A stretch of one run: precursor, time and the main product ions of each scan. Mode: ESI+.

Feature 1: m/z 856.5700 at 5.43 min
Ion m/z	Relative intensity
142.0990	9
156.1157	10
210.1315	140
211.1351	18
224.1483	101
225.1516	16
239.0732	11
248.1105	60
262.1275	14
361.1885	10
362.1851	51
366.1845	13
376.2049	11
475.2657	9
479.2687	19
489.2908	56
490.2956	16
602.3773	205
603.3787	60
604.3790	17
616.3899	40
617.3962	17
618.3818	15
620.3859	12
632.3840	10
715.4492	18
854.5529	100
856.5695	999

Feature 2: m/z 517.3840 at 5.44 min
Ion m/z	Relative intensity
147.0547	153
230.1115	82
243.1194	72
299.1857	80
300.1935	128
313.1669	82
317.1976	88
328.2284	148
329.1982	90
341.1992	999
342.2030	160
345.2278	74
357.2307	87
369.2326	436
370.2383	113
385.3021	74
397.2659	121
398.2751	256
400.2701	91
415.2758	376
416.2774	77
425.3004	270
434.2546	180
435.2539	86
436.2545	124
443.3071	546
444.3111	175
517.3866	117

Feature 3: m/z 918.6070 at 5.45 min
Ion m/z	Relative intensity
210.1319	100
224.1480	122
505.2871	30
510.3882	34
618.3746	37
632.3886	999
633.3912	400
634.3895	97
648.3839	39
785.5065	94
786.5107	47
816.5007	129
817.5044	59
915.6369	117
916.6393	114
918.6061	289

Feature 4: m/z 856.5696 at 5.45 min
Ion m/z	Relative intensity
142.0990	21
156.1142	12
210.1313	140
224.1489	127
225.1520	27
239.0718	12
248.1107	58
249.1146	12
262.1278	14
312.1730	11
362.1873	44
366.1803	26
475.2641	17
479.2666	19
489.2883	66
490.2932	16
602.3767	222
603.3806	81
604.3818	14
616.3919	42
617.3883	15
618.3920	12
632.3931	11
715.4488	21
716.4638	13
743.4863	11
854.5557	85
856.5696	999

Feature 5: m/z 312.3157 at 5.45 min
Ion m/z	Relative intensity
88.0444	72
102.0630	47
256.2494	953
257.2527	175
312.3156	999

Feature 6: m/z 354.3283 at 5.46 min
Ion m/z	Relative intensity
67.0199	129
69.0363	184
71.0515	83
79.0214	45
81.0378	487
83.0544	184
86.0281	53
88.0817	256
93.0411	51
95.0556	999
96.0587	52
97.0712	143
109.0734	691
110.0743	50
123.0908	228
133.0767	56
137.1076	104
142.0987	213
156.1156	134
165.1415	55
170.1319	69
184.1480	80
207.1918	53
239.2240	69
294.3059	90
322.2998	500
323.3019	83
354.3284	172

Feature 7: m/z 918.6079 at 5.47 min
Ion m/z	Relative intensity
210.1311	99
224.1477	98
568.3134	43
618.3711	47
632.3877	999
633.3916	346
634.3896	79
785.5069	92
786.5101	51
816.5020	73
817.5052	32
914.6124	31
915.6365	101
916.6388	95
918.6075	206

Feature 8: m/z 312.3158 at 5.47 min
Ion m/z	Relative intensity
88.0443	49
102.0631	61
256.2496	999
257.2523	187
310.2993	45
312.3153	976

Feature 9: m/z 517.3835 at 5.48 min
Ion m/z	Relative intensity
100.0837	47
147.0530	44
148.0619	42
202.0765	117
215.0856	49
272.1581	46
299.1861	50
300.1936	99
301.2003	56
313.1660	324
329.2003	81
341.1989	999
342.2021	197
369.2339	111
385.2953	66
397.2622	124
398.2745	167
399.2796	50
401.2170	76
415.2756	580
416.2812	141
425.2975	122
434.2515	163
436.2513	137
443.3130	178
479.2606	137
515.3515	50
517.3812	87

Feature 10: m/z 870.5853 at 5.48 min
Ion m/z	Relative intensity
142.0987	24
156.1155	16
210.1308	104
211.1343	24
224.1485	252
225.1505	31
262.1273	74
263.1303	11
352.1631	18
355.2546	11
376.2021	42
474.2883	11
479.2688	24
489.2917	54
490.2906	23
516.3283	12
602.3743	35
603.3839	12
616.3962	163
617.3960	67
618.3885	22
630.3948	17
632.3854	16
743.4838	15
811.5195	21
867.5634	15
868.5694	152
870.5853	999

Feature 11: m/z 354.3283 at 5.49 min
Ion m/z	Relative intensity
67.0188	63
69.0363	97
79.0203	73
81.0379	310
83.0528	138
88.0810	130
89.0838	55
95.0564	999
97.0703	140
109.0731	753
110.0767	93
119.0597	81
123.0910	451
137.1091	152
142.0624	187
142.0986	118
147.0936	72
156.1160	64
157.1352	63
165.1433	63
170.1331	123
184.1486	127
196.1500	57
198.1696	60
207.1984	57
322.3008	340
323.3021	75
354.3273	160

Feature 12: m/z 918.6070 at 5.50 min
Ion m/z	Relative intensity
210.1320	82
224.1476	114
510.3904	30
618.3699	63
632.3881	999
633.3914	377
634.3920	91
816.5032	51
915.6271	52
916.6295	71
918.6100	143

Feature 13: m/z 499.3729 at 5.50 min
Ion m/z	Relative intensity
147.0544	32
175.0883	36
286.1771	75
299.1863	177
300.1916	36
355.2547	32
384.2929	57
397.2638	100
398.2680	47
399.2809	55
413.2981	33
425.2972	999
426.3010	295
427.3046	58
481.3606	99
482.3668	36
496.2657	35
499.3727	89

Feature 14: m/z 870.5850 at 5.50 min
Ion m/z	Relative intensity
142.0988	15
156.1166	22
210.1315	131
211.1339	22
224.1483	198
225.1506	30
239.0747	15
248.1119	13
262.1275	83
352.1634	20
355.2480	11
362.1859	30
376.2014	51
377.2033	13
479.2691	31
489.2917	78
490.2870	25
602.3800	44
603.3814	12
616.3934	165
617.3958	55
618.3828	17
630.4008	13
632.3861	16
743.4696	13
867.5646	20
868.5675	172
870.5853	999

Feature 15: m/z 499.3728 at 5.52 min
Ion m/z	Relative intensity
161.0718	32
286.1779	64
299.1861	146
300.1910	35
384.2912	54
397.2643	146
398.2684	41
425.2967	999
426.3001	303
427.3026	42
481.3594	73
482.3656	33
499.3711	76

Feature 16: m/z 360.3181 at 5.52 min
Ion m/z	Relative intensity
103.0249	34
105.0414	999
106.0447	79
122.0703	194
256.2497	55
360.3174	316

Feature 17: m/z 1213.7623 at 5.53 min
Ion m/z	Relative intensity
210.1315	51
224.1485	33
618.3719	999
619.3758	348
620.3784	74
1213.7627	160

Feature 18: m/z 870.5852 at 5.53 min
Ion m/z	Relative intensity
156.1158	20
196.1125	11
210.1314	113
211.1347	25
224.1479	151
225.1508	24
239.0729	14
248.1135	25
262.1292	84
352.1664	20
355.2479	10
362.1858	31
376.2010	32
377.2318	15
479.2712	17
489.2920	42
490.2926	15
602.3799	42
603.3767	13
616.3945	152
617.3982	54
618.3878	16
630.4016	13
632.3892	18
743.4878	19
867.5560	24
868.5700	150
870.5854	999

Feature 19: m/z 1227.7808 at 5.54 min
Ion m/z	Relative intensity
210.1308	55
224.1483	47
618.3726	999
619.3746	329
620.3787	59
632.3887	384
633.3917	124
634.3965	42

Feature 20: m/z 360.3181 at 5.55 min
Ion m/z	Relative intensity
103.0256	32
105.0414	999
106.0447	75
122.0701	164
256.2489	42
360.3176	270

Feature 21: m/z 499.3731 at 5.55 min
Ion m/z	Relative intensity
147.0552	37
286.1780	68
299.1870	170
300.1904	41
356.2612	35
378.3275	39
384.2937	44
397.2643	260
398.2667	50
425.2970	999
426.3013	325
427.3033	60
481.3616	97
499.3730	95

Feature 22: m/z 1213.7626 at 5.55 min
Ion m/z	Relative intensity
210.1318	48
618.3727	999
619.3760	330
620.3781	73
1213.7621	148

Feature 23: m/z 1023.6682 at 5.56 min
Ion m/z	Relative intensity
210.1321	66
224.1469	63
225.1515	10
248.1125	21
262.1280	10
362.1846	39
419.2449	12
426.2580	17
444.2658	42
445.2701	12
489.2886	31
490.2904	10
602.3774	57
603.3798	19
616.3930	23
617.4025	14
618.3740	27
619.3749	18
760.4642	30
761.4675	12
799.4822	17
827.5165	9
828.5234	9
911.5421	10
1019.6711	89
1020.6739	135
1021.6844	182
1023.6678	999

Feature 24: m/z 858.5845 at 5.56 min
Ion m/z	Relative intensity
156.1160	24
210.1315	142
211.1350	24
224.1477	140
225.1539	21
248.1110	70
262.1262	31
362.1859	54
366.1795	30
479.2682	30
489.2894	53
602.3774	197
603.3836	60
604.3834	31
616.3940	45
617.3887	29
618.3743	18
632.3893	28
855.5594	36
856.5688	595
858.5842	999

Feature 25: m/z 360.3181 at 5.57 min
Ion m/z	Relative intensity
103.0258	32
105.0414	999
106.0449	83
122.0703	161
256.2494	46
360.3179	233

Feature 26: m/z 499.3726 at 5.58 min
Ion m/z	Relative intensity
147.0567	35
161.0715	39
175.0883	52
176.0951	42
189.1051	34
210.1301	54
271.1531	36
286.1774	106
299.1869	202
300.1880	36
356.2562	52
378.3283	123
379.3354	65
397.2644	716
398.2670	203
413.2963	35
425.2976	999
426.3004	328
427.3053	53
460.3419	38
481.3601	118
482.3590	31
497.3545	32
499.3756	167

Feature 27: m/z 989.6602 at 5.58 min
Ion m/z	Relative intensity
142.0999	5
210.1317	53
211.1340	7
224.1485	88
225.1505	16
248.1109	18
312.1680	8
362.1895	12
391.2498	7
410.2625	9
474.2870	6
489.2921	18
490.3001	7
580.3931	7
602.3747	54
603.3806	16
618.3719	5
632.3895	9
888.5560	6
986.6625	11
987.6277	7
989.6604	999

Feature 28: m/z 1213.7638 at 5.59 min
Ion m/z	Relative intensity
210.1318	162
224.1479	46
588.3611	43
618.3730	999
619.3752	345
620.3785	89
1213.7615	215

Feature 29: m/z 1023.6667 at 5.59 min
Ion m/z	Relative intensity
210.1318	76
211.1363	16
224.1495	63
225.1495	9
248.1105	25
312.1724	15
362.1859	28
376.2072	9
419.2420	22
426.2515	9
428.2740	12
444.2685	40
445.2723	11
489.2871	36
490.2932	11
546.3449	12
602.3785	62
603.3781	15
616.3986	19
618.3668	28
619.3772	14
632.3922	11
760.4642	23
761.4625	10
1019.6710	71
1020.6724	105
1021.6824	220
1023.6669	999

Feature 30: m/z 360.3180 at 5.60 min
Ion m/z	Relative intensity
103.0256	35
105.0414	999
106.0448	91
122.0702	165
256.2503	47
360.3175	260

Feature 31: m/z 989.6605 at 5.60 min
Ion m/z	Relative intensity
156.1175	6
210.1310	50
211.1351	9
224.1483	104
225.1523	17
248.1110	19
312.1720	6
362.1891	18
410.2588	14
489.2876	22
490.3062	5
580.3980	6
602.3791	45
603.3793	18
632.3907	11
635.3986	6
749.4735	8
876.5554	6
986.5710	6
986.6570	14
987.6478	7
987.6953	7
989.6602	999

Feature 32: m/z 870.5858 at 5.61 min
Ion m/z	Relative intensity
142.0985	16
156.1158	12
210.1318	76
211.1356	18
224.1481	120
225.1516	26
248.1126	13
262.1273	88
263.1311	20
352.1670	13
355.2508	15
362.1853	21
376.2022	49
474.2948	11
479.2703	24
489.2896	58
490.2951	19
602.3781	40
603.3837	12
616.3935	190
617.3962	55
618.3899	21
630.3976	15
632.3958	13
715.4562	12
743.4824	16
868.5707	96
870.5844	999

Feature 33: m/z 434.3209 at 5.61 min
Ion m/z	Relative intensity
97.0716	41
105.0414	999
106.0454	118
122.0698	317
123.0725	35
130.0405	31
148.0523	325
149.0554	49
190.1033	43
358.3017	547
359.3045	166

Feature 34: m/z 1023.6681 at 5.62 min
Ion m/z	Relative intensity
142.0985	21
210.1314	230
211.1337	50
224.1481	209
225.1520	22
262.1307	29
326.1874	19
352.1682	20
355.2539	20
376.2002	21
419.2433	50
428.2784	29
444.2663	26
489.2932	50
546.3554	18
602.3829	89
603.3798	26
616.3995	31
617.3875	25
618.3726	28
632.3931	25
813.5117	18
1019.6721	194
1020.6756	207
1021.6839	581
1023.6677	999

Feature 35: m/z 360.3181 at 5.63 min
Ion m/z	Relative intensity
105.0414	999
106.0453	87
122.0701	151
256.2487	36
360.3181	200

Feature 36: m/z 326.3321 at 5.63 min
Ion m/z	Relative intensity
88.0445	23
102.0630	20
158.1317	17
256.2495	430
257.2529	78
326.3318	999

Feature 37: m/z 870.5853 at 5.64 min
Ion m/z	Relative intensity
142.0965	12
156.1156	12
210.1310	80
211.1353	18
224.1479	127
225.1508	12
248.1115	16
262.1276	94
263.1279	12
277.1658	18
352.1629	12
362.1877	23
376.2044	36
479.2679	32
489.2917	64
490.2942	27
496.3668	11
588.3507	10
602.3755	39
603.3800	17
616.3939	190
617.3972	67
618.3886	19
632.3958	10
634.4037	11
743.4804	15
868.5735	73
870.5856	999

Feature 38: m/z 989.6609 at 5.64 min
Ion m/z	Relative intensity
156.1152	24
210.1320	165
211.1345	39
224.1471	282
225.1512	42
248.1105	28
312.1717	22
362.1853	17
489.2931	34
490.2946	19
581.3974	23
602.3818	62
603.3788	23
616.3904	20
618.3691	35
619.3735	34
632.3936	43
650.4097	14
748.4487	19
888.5650	16
889.5682	14
932.6156	17
954.5771	25
955.5933	26
986.6521	41
987.5956	50
987.6904	53
989.6602	999

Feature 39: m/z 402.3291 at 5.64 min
Ion m/z	Relative intensity
83.0532	42
88.0818	101
95.0550	35
97.0710	46
114.0633	45
142.0989	35
156.1163	104
170.1323	109
184.1498	116
198.1669	45
254.2349	50
268.2508	34
324.3161	999
325.3186	238
383.3223	37
384.3263	32
402.3275	985

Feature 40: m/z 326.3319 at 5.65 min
Ion m/z	Relative intensity
88.0449	31
102.0624	24
116.0799	14
158.1319	19
256.2496	457
257.2528	80
326.3318	999

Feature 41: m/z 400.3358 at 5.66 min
Ion m/z	Relative intensity
69.0361	31
83.0542	33
88.0810	98
97.0711	69
156.1159	92
170.1326	103
184.1492	101
198.1664	53
212.1842	37
240.2165	41
254.2334	43
324.3158	999
325.3191	219
326.3223	36

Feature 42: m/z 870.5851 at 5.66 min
Ion m/z	Relative intensity
142.0987	23
156.1161	20
210.1317	104
211.1337	15
224.1482	197
225.1520	32
248.1104	19
262.1281	84
263.1321	15
326.1860	21
352.1632	24
362.1879	34
366.1818	17
376.2028	57
479.2695	33
489.2906	72
490.2935	21
496.3703	16
602.3787	76
603.3792	18
616.3929	216
617.3959	61
618.3758	24
630.4060	15
632.4086	16
743.4890	16
868.5714	93
870.5850	999

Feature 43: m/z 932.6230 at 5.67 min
Ion m/z	Relative intensity
156.1163	70
210.1308	672
211.1347	114
224.1485	423
225.1496	84
259.1561	92
338.1486	94
465.2553	77
602.3715	144
607.3595	62
616.3901	75
618.3708	999
619.3744	308
620.3770	111
632.3881	172
633.3927	101
634.3675	99
635.3660	74
648.3856	209
649.3893	76
799.5245	237
800.5170	85
830.5164	249
831.5182	96
928.6275	178
929.6520	477
930.6476	413
932.6234	850

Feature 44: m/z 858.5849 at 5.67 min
Ion m/z	Relative intensity
156.1141	42
210.1315	203
211.1378	20
224.1487	118
248.1123	45
262.1290	49
312.1695	38
337.2235	22
362.1846	29
366.1828	38
460.3357	30
475.2682	21
479.2762	38
480.2690	23
481.3611	36
489.2879	62
564.3827	31
588.3670	23
602.3770	145
603.3785	50
604.3720	29
616.3935	92
617.3967	23
618.3917	21
620.3894	22
855.5679	55
856.5688	572
858.5844	999

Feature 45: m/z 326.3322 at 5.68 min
Ion m/z	Relative intensity
88.0449	31
102.0626	31
116.0801	14
158.1321	21
256.2498	473
257.2531	79
326.3320	999

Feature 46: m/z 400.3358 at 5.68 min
Ion m/z	Relative intensity
71.0519	48
83.0540	38
88.0814	116
97.0714	40
114.0646	36
142.0989	43
156.1166	102
170.1328	93
184.1508	89
198.1691	47
212.1846	39
226.2004	39
254.2331	54
324.3163	999
325.3195	204
326.3238	35

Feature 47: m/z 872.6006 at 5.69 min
Ion m/z	Relative intensity
210.1312	47
224.1479	136
225.1517	17
248.1123	26
262.1275	50
326.1867	15
362.1877	25
366.1816	18
376.2038	29
448.3333	35
479.2709	25
489.2897	66
490.2938	21
602.3788	75
603.3819	27
616.3928	110
617.3950	39
618.3724	37
620.3853	15
632.4066	17
869.5756	20
870.5836	488
872.6001	999

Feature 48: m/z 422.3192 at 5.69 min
Ion m/z	Relative intensity
107.0590	31
144.0772	35
162.0903	78
346.3041	51
366.3295	999
394.3255	476
422.3181	854

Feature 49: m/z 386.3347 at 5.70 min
Ion m/z	Relative intensity
103.0252	31
105.0413	999
106.0445	86
122.0700	208
148.0535	59
225.0269	37
326.3328	85
327.3353	37
386.3335	285

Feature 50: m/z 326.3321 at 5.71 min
Ion m/z	Relative intensity
88.0449	31
102.0624	31
158.1319	20
256.2497	468
257.2530	80
326.3320	999

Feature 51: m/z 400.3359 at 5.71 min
Ion m/z	Relative intensity
71.0522	42
83.0539	34
88.0812	114
97.0715	31
156.1163	72
170.1325	84
184.1498	99
198.1671	74
212.1849	39
254.2341	47
324.3164	999
325.3184	229

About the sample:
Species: Moorena bouillonii
Mass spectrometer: impact HD
Shrimp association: shrimp
Extract: dichloromethane-methanol (2:1)
Latitude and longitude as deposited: 16.85 N, 112.35 E
Setting: Paracel Islands
Material: cyanobacterial biomass
Study: Moorena bouillonii extracts
Accession: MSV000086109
